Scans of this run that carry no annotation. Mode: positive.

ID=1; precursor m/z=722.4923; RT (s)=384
# Ion m/z,norm. int. (%)
663.453,100
664.460,58
607.392,47
551.328,36
495.265,24
608.395,22
685.433,14
552.330,10
496.273,10
439.205,9
665.462,8
383.141,8
609.399,5
327.078,5
175.132,5
117.087,5
686.442,4
440.213,4
553.342,3
497.279,3
108.083,2
199.171,2
115.072,2

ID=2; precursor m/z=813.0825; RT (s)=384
# Ion m/z,norm. int. (%)
813.082,100
679.461,25
621.420,24
175.131,23
505.339,22
186.121,21
563.381,21
273.187,20
447.299,20
737.501,20
795.548,18
804.562,17
215.143,17
117.086,17
805.076,15
233.175,14
796.551,14
389.251,14
738.521,12
244.164,12
101.091,11
157.121,11
234.177,11
653.580,9
115.070,9
255.158,9
331.207,8
157.101,8
87.041,8
311.208,8
810.698,8

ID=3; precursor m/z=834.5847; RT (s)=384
# Ion m/z,norm. int. (%)
173.077,100
273.187,81
389.256,62
186.122,61
233.172,49
302.206,48
244.167,48
117.087,39
175.132,36
737.498,36
447.293,35
331.228,34
505.340,31
804.570,30
360.251,30
302.701,29
157.120,28
621.421,28
157.102,27
418.293,25
805.572,24
679.464,23
215.143,23
418.797,22
563.387,19
206.139,18
561.360,18
267.191,18
795.542,18
438.281,17
563.361,17
264.178,17
291.212,16
738.484,16
325.212,15
101.093,15

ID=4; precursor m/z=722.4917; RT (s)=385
# Ion m/z,norm. int. (%)
663.455,100
664.457,45
607.391,40
551.328,27
495.267,22
608.394,18
685.435,14
665.459,10
552.333,9
439.204,9
496.268,6
383.144,6
609.397,5
686.435,4
440.208,2
233.178,2
327.084,2
553.332,2

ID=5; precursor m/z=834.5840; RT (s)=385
# Ion m/z,norm. int. (%)
173.077,100
273.184,52
621.413,36
215.146,34
447.297,31
157.102,29
505.340,28
175.134,27
679.454,27
795.537,26
233.171,25
117.087,24
186.126,22
622.414,19
244.164,19
476.332,19
737.503,19
563.379,19
331.218,18
302.706,17
389.272,16
804.582,16
302.208,16
360.253,15
313.196,14
159.131,14
137.106,13
387.233,12
418.290,12
176.136,12
115.073,11
503.316,11
467.312,10
535.375,10
448.297,10
603.409,10

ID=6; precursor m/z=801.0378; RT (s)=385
# Ion m/z,norm. int. (%)
801.035,100
186.123,89
175.131,65
621.420,65
447.294,64
273.187,63
117.087,62
679.460,62
389.255,61
244.164,58
563.377,56
215.145,55
505.334,54
737.499,53
302.206,52
233.175,44
795.544,37
157.101,33
157.120,32
99.077,32
101.091,30
115.071,25
81.026,25
506.335,24
331.227,23
680.465,18
797.609,17
503.322,17
87.040,17
313.197,16
159.137,15
738.507,14
797.535,14
564.369,14
108.081,14
177.116,13

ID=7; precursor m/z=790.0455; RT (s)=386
# Ion m/z,norm. int. (%)
175.132,100
233.173,81
117.088,61
137.104,54
204.153,49
108.081,40
262.194,33
291.217,31
166.125,28
195.148,26
157.120,26
99.076,26
124.084,22
663.453,22
115.070,20
101.092,20
87.040,17
483.352,15
664.459,14
367.270,13
320.239,13
159.136,12
231.157,11
200.121,11
309.230,11
229.139,10
234.178,9
349.258,9
273.184,8
407.302,8
215.153,7
289.201,7
125.075,7
258.165,7
425.315,7
176.135,6

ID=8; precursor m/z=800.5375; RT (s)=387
# Ion m/z,norm. int. (%)
800.538,100
186.123,51
117.088,47
244.165,46
563.381,40
215.144,39
679.458,38
737.503,34
505.334,33
621.418,33
233.175,30
273.186,30
302.208,30
389.252,30
447.299,29
175.132,27
795.548,21
503.321,19
157.102,16
331.227,16
101.091,14
622.421,14
99.076,14
291.220,14
561.357,14
677.445,14
81.026,13
115.072,13
738.504,12
797.606,11
371.241,10
487.331,10
206.142,9
387.234,9
176.133,9
448.295,9

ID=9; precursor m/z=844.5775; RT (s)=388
# Ion m/z,norm. int. (%)
844.578,100
841.915,54
841.586,35
842.252,23
842.579,19
840.933,13
683.636,12
842.628,12
117.088,12
682.637,11
215.159,11
233.178,10
842.114,9
273.188,7
175.134,6
244.168,6
133.083,6
840.241,6
337.101,6
737.493,6
842.911,5
841.077,5
369.104,4
247.829,4
349.256,4
445.282,4
834.600,4
99.076,4
123.088,4
329.266,4
83.021,4
85.061,4
108.083,4
291.228,4
309.703,4
682.689,4

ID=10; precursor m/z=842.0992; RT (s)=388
# Ion m/z,norm. int. (%)
784.219,100
117.087,98
115.072,94
389.245,93
180.112,69
783.874,67
839.627,67
840.257,65
175.129,64
186.123,63
87.040,62
839.550,57
682.632,53
781.524,52
99.075,46
351.244,44
839.485,44
306.209,43
840.295,43
503.822,41
783.555,41
808.534,41
264.190,40
383.932,40
839.084,40
189.107,38
754.016,38
785.566,38
157.096,37
137.094,36

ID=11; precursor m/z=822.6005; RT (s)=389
# Ion m/z,norm. int. (%)
233.175,100
175.131,86
117.087,80
108.081,49
291.218,42
99.077,40
137.103,40
166.125,34
115.072,33
159.137,32
262.193,27
195.144,27
101.092,24
425.308,22
204.157,22
599.450,21
118.092,20
365.135,19
407.297,17
215.145,15
821.070,15
224.168,14
320.734,14
349.258,14
157.120,14
157.102,14
820.567,13
374.745,13
186.122,12
436.828,12
657.472,12
600.447,12
87.037,11
205.158,11
300.721,11
320.236,11

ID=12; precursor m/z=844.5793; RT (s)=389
# Ion m/z,norm. int. (%)
844.578,100
841.917,16
841.568,10
842.248,7
842.607,6
563.374,6
842.093,5
841.648,4
233.169,4
273.197,4
447.302,4
175.134,3
186.121,3
683.635,3
679.463,3
99.076,3
840.580,3
337.098,3
137.105,3
389.246,2
682.626,2
87.038,2
157.123,2
842.184,2
665.550,2
841.105,2
505.329,2
698.776,2
841.269,2
166.129,2
177.117,2
255.155,2
842.531,2
253.183,2
564.393,2
429.052,2

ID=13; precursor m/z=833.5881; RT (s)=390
# Ion m/z,norm. int. (%)
244.167,100
273.186,99
186.121,91
117.087,70
302.209,69
215.143,66
175.132,62
830.053,57
233.174,53
99.077,52
829.563,48
115.071,43
621.419,41
831.618,39
447.298,33
157.118,32
389.247,32
679.450,32
505.336,31
101.091,30
331.215,27
445.277,27
185.116,27
795.548,27
173.077,26
680.458,25
360.247,23
564.380,22
737.501,22
619.405,22
503.316,21
243.158,21
214.137,21
331.730,20
245.170,19
371.245,19

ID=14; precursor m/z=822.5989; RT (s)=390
# Ion m/z,norm. int. (%)
117.087,100
233.175,79
175.132,72
108.081,51
262.194,41
115.073,39
291.216,38
166.127,26
137.105,26
99.077,24
157.121,23
425.310,22
87.038,21
101.092,20
349.261,19
159.136,19
204.157,18
224.167,15
234.178,15
320.235,14
215.160,13
176.132,13
407.298,12
231.157,11
349.762,11
133.083,10
715.521,10
542.395,9
350.260,9
483.354,9
795.537,9
214.136,8
378.282,8
819.598,8
311.232,8
146.110,7

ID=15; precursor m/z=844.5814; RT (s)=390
# Ion m/z,norm. int. (%)
844.580,100
842.100,8
842.595,7
841.583,6
842.258,5
841.920,4
679.473,3
117.085,2
215.143,2
365.133,2
737.506,2
233.174,2
505.343,2
389.255,2
563.369,2
797.541,2
499.337,2
842.910,2
175.132,2
273.191,2
795.552,1
664.634,1
682.648,1
206.137,1
447.294,1
234.178,1
622.413,1
398.270,1
99.075,1
678.231,1
837.588,1
302.208,1
603.475,1
840.714,1
561.349,1
728.132,1

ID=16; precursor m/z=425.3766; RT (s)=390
# Ion m/z,norm. int. (%)
407.370,100
205.193,71
180.990,59
245.226,47
237.054,38
259.246,38
231.216,33
285.256,32
109.099,32
191.177,32
217.197,32
175.144,25
133.100,24
207.172,23
271.242,22
107.085,22
206.199,21
243.212,19
203.181,18
189.162,18
190.168,17
324.278,17
365.323,16
123.116,16
147.112,16
247.202,15
408.379,15
423.196,15
110.099,15
135.120,14
257.223,13
105.037,13
198.998,13
95.081,12
229.197,12
219.173,12

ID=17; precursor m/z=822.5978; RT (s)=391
# Ion m/z,norm. int. (%)
117.088,100
175.132,86
233.177,78
166.126,68
108.082,66
291.217,64
115.072,42
262.194,40
204.153,36
137.104,34
99.076,34
195.147,33
101.091,31
425.314,19
320.236,19
157.120,19
87.040,18
349.257,14
292.221,13
367.272,12
253.191,11
657.475,11
133.082,11
320.742,10
483.354,10
541.397,10
200.121,10
224.168,9
159.135,9
289.197,8
407.294,8
173.117,8
649.434,7
186.124,6
309.222,6
350.268,6

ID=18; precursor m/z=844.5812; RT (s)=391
# Ion m/z,norm. int. (%)
844.580,100
842.601,8
841.585,5
842.097,4
841.908,3
842.248,3
447.292,2
621.407,2
505.332,1
331.207,1
448.291,1
795.556,1
841.097,1
233.174,1
99.078,1
841.657,1
737.501,1
679.458,1
622.416,1
331.226,1
360.248,1
389.258,1
117.086,1
186.124,1
680.467,1
273.186,1
842.485,1
682.633,1
175.127,1
840.554,1
115.072,1
209.154,1
262.155,1
506.348,1
302.705,1
842.311,1

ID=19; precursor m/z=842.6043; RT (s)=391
# Ion m/z,norm. int. (%)
842.594,100
117.086,82
175.132,60
679.463,48
302.205,45
115.070,44
841.089,41
447.292,38
233.174,37
505.328,36
840.615,35
365.140,33
331.209,31
389.254,29
215.145,27
499.349,27
564.381,26
244.164,25
795.550,25
833.582,25
737.496,23
157.121,23
563.377,21
839.926,21
192.108,21
87.038,20
185.110,20
97.059,20
621.427,19
273.179,18
619.402,18
839.639,18
503.324,18
739.501,18

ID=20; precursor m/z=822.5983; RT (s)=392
# Ion m/z,norm. int. (%)
175.131,100
117.087,97
233.175,84
204.154,59
291.216,56
108.082,53
262.195,52
137.104,47
166.125,44
115.072,37
157.119,37
99.076,34
195.147,31
87.039,26
101.092,20
349.259,18
425.312,17
309.232,16
320.237,15
541.395,14
483.356,13
215.163,12
291.715,12
224.169,12
234.175,11
231.157,11
367.271,10
657.476,10
465.342,10
158.120,9
232.167,8
599.443,8
523.386,7
349.760,7
378.279,7
271.207,7

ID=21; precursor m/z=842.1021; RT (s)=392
# Ion m/z,norm. int. (%)
842.099,100
737.509,25
621.420,25
186.124,25
679.461,22
795.545,20
233.172,19
563.375,18
157.116,17
175.132,16
99.076,14
447.282,14
87.037,14
505.328,13
499.340,12
838.627,12
389.250,12
389.272,12
562.357,11
215.167,11
677.446,11
383.295,11
115.071,10
273.184,10
117.086,10
291.225,10
834.090,10
166.124,9
738.499,9
173.121,9
195.146,9

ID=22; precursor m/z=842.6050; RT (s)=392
# Ion m/z,norm. int. (%)
842.602,100
186.121,36
99.077,28
447.294,27
215.144,25
841.097,24
233.175,20
563.379,20
175.129,18
737.501,18
621.426,18
117.084,17
834.085,16
115.072,15
273.184,14
331.230,13
157.122,13
795.538,12
389.262,12
505.334,12
101.089,11
302.217,11
833.589,11
87.039,10
137.102,10
679.464,9
244.163,9
499.340,9
206.138,9
840.923,9
445.275,8
840.621,8
264.172,8
738.511,8
839.667,8

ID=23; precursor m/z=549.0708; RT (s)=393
# Ion m/z,norm. int. (%)
117.089,100
108.081,68
137.106,58
175.129,57
115.072,35
337.104,34
233.174,27
101.091,26
425.310,21
99.076,19
118.093,17
157.122,16
291.211,15
231.157,14
349.266,13
87.038,13
234.171,12
163.077,11
171.132,11
215.165,11
261.149,11
483.357,11
89.056,10
233.198,10
367.275,10
79.057,10
195.131,10
484.366,10
225.077,10
536.036,10
81.062,9
173.113,9
305.129,9
166.118,9
228.978,9
324.184,8

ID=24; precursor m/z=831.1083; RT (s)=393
# Ion m/z,norm. int. (%)
829.558,100
186.123,64
302.208,60
244.166,59
505.334,59
389.253,57
273.187,57
447.294,54
175.132,51
679.462,50
737.504,49
563.374,48
621.418,45
215.144,42
117.088,38
157.120,34
115.070,31
331.226,28
233.176,26
795.544,24
157.103,22
185.115,21
206.139,19
101.091,19
503.321,19
313.203,19
87.039,18
176.135,16
360.251,15
619.407,15
622.424,14
680.466,14
445.276,14
561.362,14
796.549,14
677.446,14

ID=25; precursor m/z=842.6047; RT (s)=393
# Ion m/z,norm. int. (%)
842.606,100
621.423,23
447.293,22
563.375,19
834.083,15
505.337,14
175.132,14
233.177,13
331.233,13
389.253,13
795.532,12
186.124,12
679.466,11
157.103,11
273.186,11
117.084,11
841.100,9
101.092,9
302.216,9
215.148,8
839.615,8
115.071,7
313.201,7
331.736,7
244.170,7
834.588,7
840.617,7
337.099,6
526.367,6
137.105,6
360.249,6
737.502,6

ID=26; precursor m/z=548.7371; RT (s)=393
# Ion m/z,norm. int. (%)
108.082,100
117.088,92
233.174,37
175.131,31
137.102,26
367.271,17
166.125,15
157.117,14
337.101,11
115.075,11
291.216,10
87.039,10
99.073,10
546.489,10
215.164,10
195.145,9
204.151,9
233.075,8
483.353,8
224.167,8
368.273,8
177.138,7
173.111,6
169.104,6
194.112,6
298.346,6
465.348,6
320.742,5
217.134,5
260.097,5
101.089,4
227.132,4
531.315,4
102.094,4
118.099,4
176.133,4

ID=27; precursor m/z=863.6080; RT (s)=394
# Ion m/z,norm. int. (%)
302.206,100
273.187,81
215.145,73
117.086,56
244.163,54
833.585,52
331.226,51
447.301,48
175.130,46
834.090,45
563.383,44
505.341,43
389.253,42
302.710,40
186.122,40
157.100,36
679.461,34
99.076,34
101.091,33
795.541,31
360.250,28
233.174,27
291.217,27
738.492,26
737.503,24
331.733,24
621.429,23
680.455,22
303.207,21
157.121,21
389.773,20
173.115,20
87.039,19
861.617,19
448.294,18
360.749,17

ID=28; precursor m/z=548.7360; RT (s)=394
# Ion m/z,norm. int. (%)
117.087,100
175.131,84
108.083,84
233.173,61
137.105,59
115.073,44
204.154,35
157.118,28
87.038,28
166.126,27
337.106,24
173.116,21
99.077,20
195.147,20
176.135,17
367.272,16
534.477,16
425.329,14
291.197,12
298.355,12
298.174,10
405.282,10
125.128,10
293.226,10
347.245,9
299.357,9
184.161,9
385.218,9
278.252,8
309.223,8
541.397,8
531.334,8
547.139,7
158.124,7
483.341,7
309.141,7

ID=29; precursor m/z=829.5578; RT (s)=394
# Ion m/z,norm. int. (%)
829.560,100
186.122,79
447.294,74
215.144,69
621.419,67
117.087,63
563.378,59
273.188,58
175.131,57
679.458,56
505.334,48
389.251,47
302.208,45
737.502,42
244.164,42
101.092,38
157.120,37
115.072,36
157.102,35
99.077,33
795.546,33
233.175,30
206.141,27
738.507,26
331.230,24
619.405,22
81.026,21
503.322,20
564.377,19
235.161,19
445.278,19
680.459,19
418.291,17
796.536,15
561.359,15
185.115,15

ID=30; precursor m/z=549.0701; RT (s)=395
# Ion m/z,norm. int. (%)
108.081,100
117.087,87
175.130,57
137.103,45
233.178,24
534.493,22
262.252,18
115.070,15
337.108,14
87.040,14
99.081,12
166.123,10
546.420,9
425.310,9
547.435,9
101.090,8
516.473,8
204.160,7
535.488,7
483.350,6
135.115,6
118.100,6
367.268,6
289.195,5
133.082,5
157.135,5
504.483,5
234.174,4
251.186,4
191.179,4
542.402,4
79.057,4
193.139,4
213.012,4
256.020,4
99.097,3

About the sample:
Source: Homo sapiens
MS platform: maXis
Study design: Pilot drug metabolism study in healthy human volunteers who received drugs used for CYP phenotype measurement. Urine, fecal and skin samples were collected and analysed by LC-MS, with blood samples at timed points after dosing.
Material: skin
Clinical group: healthy
Dataset: DrugMetabolism
Tags: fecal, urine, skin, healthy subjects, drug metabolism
